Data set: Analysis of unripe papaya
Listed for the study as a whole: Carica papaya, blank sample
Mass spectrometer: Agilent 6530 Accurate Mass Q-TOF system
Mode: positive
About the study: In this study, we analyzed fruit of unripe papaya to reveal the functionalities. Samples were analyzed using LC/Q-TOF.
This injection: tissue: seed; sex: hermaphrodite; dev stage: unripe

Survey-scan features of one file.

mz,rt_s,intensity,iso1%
140.954,471,1.2e3,-
130.965,471,2.0e3,-
223.987,474,1.6e3,-
153.030,475,1.2e3,-
128.951,476,1.4e3,-
223.989,476,1.3e3,-
152.038,476,1.2e3,-
140.955,477,1.2e3,-
152.035,477,1.5e3,-
149.043,481,1.2e3,-
223.985,482,1.2e3,-
158.000,483,2.0e3,-
130.967,484,1.7e3,-
116.053,485,1.3e3,-
158.002,486,1.9e3,-
143.000,486,2.9e3,-
182.981,486,1.6e3,-
152.038,486,1.4e3,-
232.978,487,1.6e3,-
223.988,488,1.3e3,-
153.032,489,1.5e3,-
153.948,489,1.4e3,-
112.956,490,1.2e3,-
143.002,490,2.7e3,-
128.025,490,1.5e3,-
264.135,491,1.5e3,-
152.039,491,1.2e3,-
142.999,493,2.3e3,-
158.001,493,1.7e3,-
203.136,493,1.3e3,-
128.952,494,1.3e3,-
112.006,495,2.7e3,-
151.948,497,2.4e3,-
128.951,498,1.4e3,-
140.955,498,1.3e3,-
264.132,499,2.0e3,-
182.975,499,1.5e3,-
149.043,500,1.3e3,-
185.063,500,1.2e3,-
129.019,501,1.3e3,-
96.961,501,1.9e3,-
182.978,502,1.6e3,-
175.974,503,1.5e3,-
149.042,503,1.4e3,-
153.949,503,1.5e3,-
143.000,504,2.9e3,-
128.024,506,1.4e3,-
153.947,507,1.6e3,-
182.977,508,1.7e3,-
129.019,510,1.5e3,-
133.066,510,1.4e3,-
232.976,510,1.3e3,-
182.979,511,1.8e3,-
130.965,511,1.7e3,-
128.023,513,1.5e3,-
182.973,513,1.4e3,-
129.018,513,1.2e3,-
348.124,513,2.6e3,-
140.954,514,1.2e3,-
182.976,515,1.5e3,-
169.049,516,2.8e3,-
153.948,520,1.5e3,-
175.974,520,1.3e3,-
185.064,520,1.2e3,-
182.977,520,1.7e3,-
232.979,521,1.3e3,-
129.021,521,1.3e3,-
116.056,522,1.2e3,-
158.000,522,2.0e3,-
140.953,522,1.4e3,-
128.951,524,1.5e3,-
182.977,525,1.7e3,-
223.986,526,1.4e3,-
152.037,526,1.2e3,-
149.043,527,1.5e3,-
133.066,527,1.4e3,-
348.128,529,2.0e3,23
130.967,529,1.4e3,-
140.954,531,1.3e3,-
116.053,532,1.7e3,-
506.046,532,2.8e3,-
435.031,532,1.5e3,-
875.084,533,1.2e3,-
427.084,533,1.2e3,-
463.980,533,3.3e3,-
411.063,533,1.6e3,-
384.019,534,2.2e3,-
474.056,534,3.1e3,-
860.095,534,2.6e3,-
411.058,534,1.3e3,-
231.042,534,1.2e3,-
435.024,534,1.4e3,-
777.101,534,1.3e3,-
762.121,535,2.9e3,-
763.119,535,2.3e3,-
354.062,535,1.3e3,-
171.047,535,1.3e3,-
450.027,535,1.8e3,-
874.080,535,2.0e3,-
492.070,536,2.3e3,-
182.979,536,1.2e3,-
312.090,536,3.5e3,-
463.975,536,3.0e3,28
387.999,536,1.4e3,-
368.057,536,1.4e3,-
329.113,536,1.2e3,-
352.082,536,2.8e3,-
890.047,536,1.5e3,43
772.998,536,1.5e3,-
504.999,536,2.9e3,-
117.057,536,1.4e3,-
475.048,537,2.9e3,-
474.049,537,3.4e3,-
489.027,537,3.2e3,-
411.053,537,1.6e3,-
171.045,537,1.3e3,-
449.004,538,1.6e3,-
763.111,538,2.3e3,-
777.088,538,1.6e3,-
762.122,539,2.4e3,-
330.241,539,2.6e3,-
435.023,539,1.5e3,47
145.048,539,1.6e3,-
135.025,540,1.2e3,-
506.040,540,3.1e3,-
762.116,540,2.6e3,-
874.073,540,2.0e3,51
449.003,540,1.8e3,-
450.021,540,1.6e3,-
368.054,540,1.3e3,-
522.017,540,1.2e3,-
352.077,541,2.9e3,-
772.991,541,1.5e3,-
492.062,542,2.2e3,-
116.051,542,1.6e3,-
463.972,543,3.0e3,36
384.013,543,2.6e3,-
329.111,543,1.6e3,-
330.237,544,2.1e3,-
384.017,544,2.1e3,-
143.002,544,1.6e3,-
152.049,544,2.0e3,-
411.055,544,1.3e3,-
182.980,544,1.3e3,-
368.051,545,1.4e3,-
387.995,545,1.2e3,-
157.999,546,1.3e3,-
507.029,546,1.2e3,-
143.001,547,1.4e3,-
450.015,548,1.8e3,-
182.979,549,1.3e3,-
182.982,550,1.2e3,-
149.041,551,1.2e3,-
116.052,551,1.4e3,-
449.002,551,1.3e3,-
329.112,551,1.2e3,-
762.116,552,1.3e3,-
506.035,555,2.3e3,-
140.953,556,1.2e3,-
152.045,556,1.6e3,-
128.951,558,1.3e3,-
168.149,560,2.7e3,-
261.140,560,1.6e3,-
152.044,561,1.3e3,-
149.043,561,1.3e3,-
232.978,562,1.2e3,-
314.099,562,1.2e3,-
506.039,562,1.3e3,-
140.955,564,1.4e3,-
182.979,567,1.7e3,-
129.023,569,1.3e3,-
112.005,572,2.9e3,-
152.037,572,1.3e3,-
158.000,572,2.2e3,-
223.986,573,1.4e3,-
128.950,573,1.4e3,-
182.978,575,1.8e3,-
133.066,575,1.4e3,-
149.043,575,1.3e3,-
140.958,575,1.2e3,-
152.034,575,1.3e3,-
326.069,576,1.2e3,-
128.024,577,1.5e3,-
140.953,578,1.4e3,-
152.037,578,1.2e3,-
223.985,579,1.5e3,-
112.955,579,1.3e3,-
152.035,581,1.3e3,-
149.043,583,1.2e3,-
232.977,584,1.6e3,-
129.020,584,1.5e3,-
134.059,585,2.2e3,-
153.948,586,1.5e3,-
116.051,586,1.2e3,-
128.950,587,1.5e3,-
128.026,588,1.3e3,-
182.978,588,1.8e3,-
140.952,589,1.3e3,-
96.960,591,1.7e3,-
149.043,592,1.2e3,-
